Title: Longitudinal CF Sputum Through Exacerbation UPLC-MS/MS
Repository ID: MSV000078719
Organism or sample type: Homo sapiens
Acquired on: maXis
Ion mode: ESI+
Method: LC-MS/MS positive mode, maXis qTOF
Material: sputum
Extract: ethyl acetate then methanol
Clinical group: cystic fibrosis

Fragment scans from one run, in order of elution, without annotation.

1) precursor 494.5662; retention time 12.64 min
133.079, int 190; 134.107, int 167; 156.133, int 154; 187.033, int 154; 191.022, int 127; 226.252, int 118; 280.857, int 118; 283.255, int 154; 289.925, int 203; 317.966, int 141
337.300, int 160; 341.018, int 134; 348.318, int 150; 352.095, int 147; 367.746, int 134; 369.296, int 134; 375.271, int 170; 390.943, int 127; 417.939, int 111; 432.105, int 141
446.423, int 150; 456.379, int 150; 461.949, int 95; 462.424, int 163; 492.437, int 108; 492.499, int 111; 493.015, int 101; 494.563, int 1000

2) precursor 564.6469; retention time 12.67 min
90.061, int 635; 137.180, int 568; 163.072, int 608; 264.270, int 906; 277.729, int 432; 283.935, int 554; 295.273, int 432; 311.116, int 459; 326.290, int 608; 359.041, int 459
380.134, int 568; 388.807, int 527; 411.043, int 811; 453.350, int 568; 463.339, int 703; 477.362, int 662; 501.972, int 554; 507.710, int 878; 510.416, int 500; 519.496, int 824
526.040, int 459; 546.582, int 595; 561.012, int 662; 561.414, int 797; 562.350, int 757; 562.494, int 1000; 562.620, int 716; 562.860, int 648

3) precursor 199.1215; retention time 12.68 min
49.900, int 220; 65.012, int 229; 70.038, int 294; 73.998, int 262; 81.887, int 262; 105.072, int 215; 120.856, int 238; 123.870, int 238; 130.073, int 271; 131.084, int 299
140.131, int 220; 143.084, int 224; 145.085, int 248; 146.072, int 248; 156.072, int 262; 157.074, int 215; 158.068, int 229; 168.075, int 215; 169.074, int 1000; 170.078, int 710
170.097, int 509; 171.087, int 252; 182.093, int 383; 183.089, int 435; 184.101, int 659; 185.114, int 659; 196.092, int 257; 199.118, int 238

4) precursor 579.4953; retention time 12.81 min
125.133, int 209; 134.091, int 179; 168.135, int 157; 175.149, int 190; 182.121, int 179; 233.182, int 187; 239.086, int 157; 250.245, int 164; 251.259, int 183; 254.244, int 168
264.259, int 187; 281.244, int 187; 283.255, int 164; 333.269, int 149; 490.387, int 187; 515.443, int 213; 516.848, int 160; 547.480, int 190; 565.719, int 202; 570.188, int 146
572.956, int 202; 576.303, int 183; 576.476, int 146; 577.395, int 463; 577.430, int 172; 577.655, int 160; 577.688, int 146; 579.493, int 1000

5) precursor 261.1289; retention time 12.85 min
67.942, int 356; 74.009, int 567; 85.063, int 250; 86.060, int 462; 124.107, int 279; 139.161, int 423; 152.138, int 510; 160.094, int 423; 173.078, int 442; 173.099, int 635
174.074, int 548; 175.058, int 1000; 189.079, int 606; 190.158, int 394; 201.126, int 365; 230.089, int 365; 231.091, int 260; 232.111, int 490; 233.097, int 327; 243.139, int 577
244.120, int 433; 245.116, int 356; 246.091, int 471; 246.120, int 471; 247.125, int 327; 248.110, int 385; 249.134, int 500; 261.129, int 452

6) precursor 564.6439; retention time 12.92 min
138.905, int 168; 159.119, int 109; 167.153, int 109; 170.962, int 158; 240.266, int 101; 263.190, int 101; 264.270, int 109; 284.267, int 116; 284.298, int 109; 312.212, int 111
328.305, int 123; 335.072, int 104; 356.333, int 121; 417.837, int 96; 424.917, int 138; 425.031, int 109; 428.125, int 138; 475.921, int 123; 483.076, int 148; 485.247, int 101
485.585, int 133; 493.514, int 146; 498.889, int 136; 509.401, int 116; 561.191, int 151; 562.481, int 128; 562.625, int 212; 564.641, int 1000

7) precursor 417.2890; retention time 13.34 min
101.088, int 232; 165.172, int 221; 210.966, int 221; 213.051, int 325; 275.253, int 235; 298.688, int 221; 313.199, int 239; 321.204, int 298; 331.213, int 301; 339.219, int 308
340.226, int 312; 356.193, int 273; 361.908, int 246; 362.251, int 415; 362.762, int 491; 363.266, int 246; 364.884, int 239; 365.210, int 235; 370.008, int 287; 371.262, int 1000
379.245, int 246; 380.265, int 370; 380.772, int 436; 383.263, int 232; 386.232, int 401; 389.279, int 242; 389.777, int 228; 392.196, int 235

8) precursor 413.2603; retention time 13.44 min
215.173, int 133; 252.149, int 131; 261.160, int 123; 292.896, int 123; 295.199, int 133; 319.152, int 121; 324.995, int 117; 326.701, int 123; 334.890, int 129; 339.254, int 121
341.724, int 117; 362.250, int 400; 362.756, int 133; 362.870, int 121; 363.259, int 117; 371.259, int 1000; 371.768, int 624; 372.268, int 206; 372.768, int 127; 373.243, int 123
379.150, int 135; 380.267, int 230; 380.321, int 208; 380.769, int 244; 381.269, int 141; 390.084, int 146; 392.263, int 125; 402.129, int 151

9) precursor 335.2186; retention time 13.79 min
97.991, int 520; 113.094, int 540; 131.001, int 1000; 147.037, int 520; 149.007, int 400; 151.005, int 990; 156.992, int 420; 164.980, int 650; 169.010, int 350; 170.957, int 700
183.980, int 480; 198.052, int 340; 225.128, int 440; 226.001, int 350; 229.076, int 440; 245.001, int 610; 294.184, int 450; 294.894, int 330; 295.202, int 440; 313.190, int 410

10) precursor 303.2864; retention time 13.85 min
113.103, int 162; 131.000, int 1000; 144.954, int 310; 149.017, int 338; 165.996, int 423; 176.927, int 289; 193.884, int 430; 193.998, int 331; 194.935, int 120; 202.001, int 324
202.762, int 317; 208.880, int 359; 209.881, int 401; 211.975, int 366; 212.005, int 500; 213.891, int 296; 218.867, int 225; 227.106, int 373; 228.117, int 176; 229.028, int 190
229.079, int 296; 233.061, int 289; 256.877, int 239; 263.901, int 444; 274.979, int 416
